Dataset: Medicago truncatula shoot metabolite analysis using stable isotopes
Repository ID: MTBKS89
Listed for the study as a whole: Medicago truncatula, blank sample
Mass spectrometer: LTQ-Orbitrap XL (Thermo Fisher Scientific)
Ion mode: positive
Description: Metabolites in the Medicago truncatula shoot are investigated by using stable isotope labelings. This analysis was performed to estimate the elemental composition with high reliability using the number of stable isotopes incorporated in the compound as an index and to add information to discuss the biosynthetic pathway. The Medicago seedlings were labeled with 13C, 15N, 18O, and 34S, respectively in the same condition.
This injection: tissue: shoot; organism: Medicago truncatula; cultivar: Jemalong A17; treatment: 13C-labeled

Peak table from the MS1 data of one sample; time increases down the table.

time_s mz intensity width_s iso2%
371 195.155 2.5e5 7 -
371 189.135 1.7e5 14 -
371 118.060 1.7e5 56 -
371 194.152 1.7e5 6 -
371 266.109 1.6e5 7 -
371 190.138 1.4e5 6 -
373 139.098 6.4e5 7 -
373 150.067 5.7e5 6 -
373 138.095 4.1e5 7 -
373 134.063 2.5e5 7 -
373 144.048 2.3e5 13 -
373 149.064 1.9e5 6 -
373 148.061 1.8e5 7 -
376 107.081 6.1e5 7 -
376 106.077 2.0e5 7 -
376 275.219 1.3e5 6 -
377 270.130 6.1e5 7 -
377 271.134 5.6e5 7 -
377 269.127 3.5e5 7 -
377 151.071 2.0e5 10 -
377 268.124 1.9e5 6 -
377 196.090 1.4e5 9 -
379 181.120 6.2e5 7 -
379 201.107 3.2e5 9 -
379 180.117 2.9e5 7 -
379 202.110 2.1e5 9 -
379 200.103 1.6e5 9 -
379 171.070 1.4e5 7 -
379 179.113 1.2e5 7 -
380 120.040 4.8e5 6 -
380 163.133 2.2e5 185 -
380 158.093 1.2e5 12 -
382 119.036 3.8e5 13 -
382 138.050 2.0e5 9 -
382 137.047 1.3e5 9 -
383 195.088 5.1e5 22 -
383 205.082 1.7e5 13 -
383 118.033 1.3e5 13 -
386 181.073 3.2e5 6 -
386 152.101 2.8e5 40 -
388 134.056 6.3e5 11 -
388 539.205 5.6e5 8 -
388 538.202 4.7e5 8 -
388 540.209 4.5e5 8 -
388 537.199 4.1e5 8 -
388 263.088 3.3e5 20 -
388 718.271 3.3e5 8 -
388 717.267 3.3e5 8 -
388 355.124 3.1e5 9 -
388 719.274 2.8e5 8 18
388 536.195 2.8e5 8 -
388 715.260 1.9e5 8 -
388 897.335 1.8e5 6 40
388 535.192 1.8e5 8 -
388 225.130 1.7e5 11 -
388 896.332 1.6e5 6 -
388 714.257 1.2e5 8 -
388 1075.397 1.2e5 6 82
389 315.136 6.5e5 15 -
389 381.119 4.1e5 12 -
389 313.129 3.4e5 15 -
389 716.264 2.7e5 8 -
389 181.070 2.7e5 11 -
389 226.133 2.2e5 11 -
389 216.021 2.2e5 14 -
389 182.131 1.2e5 8 -
391 202.054 6.5e5 18 -
391 217.025 6.1e5 15 -
391 382.122 4.8e5 12 -
391 314.132 3.6e5 15 -
391 201.051 2.7e5 18 -
391 383.126 2.7e5 14 -
391 215.018 2.7e5 17 -
391 380.116 2.1e5 14 -
391 379.112 2.0e5 12 -
391 221.029 1.5e5 17 -
391 312.126 1.3e5 17 -
391 378.109 1.2e5 11 -
392 118.086 6.4e5 5 -
392 123.079 5.7e5 9 -
392 122.075 5.6e5 9 -
392 202.082 2.1e5 9 -
392 121.072 1.4e5 9 -
392 199.044 1.4e5 18 -
392 182.048 1.2e5 8 -
394 314.195 3.8e5 7 -
394 313.192 2.9e5 7 -
394 315.199 2.2e5 7 -
394 312.189 1.8e5 7 -
394 535.232 1.3e5 11 -
395 119.090 4.5e5 7 -
395 534.229 1.5e5 9 -
397 195.116 6.0e5 8 -
397 196.120 5.6e5 8 -
397 197.123 3.4e5 8 -
397 198.126 2.6e5 8 -
398 194.113 5.7e5 8 -
398 193.110 5.2e5 8 -
398 192.106 2.7e5 8 -
398 191.103 1.9e5 8 -
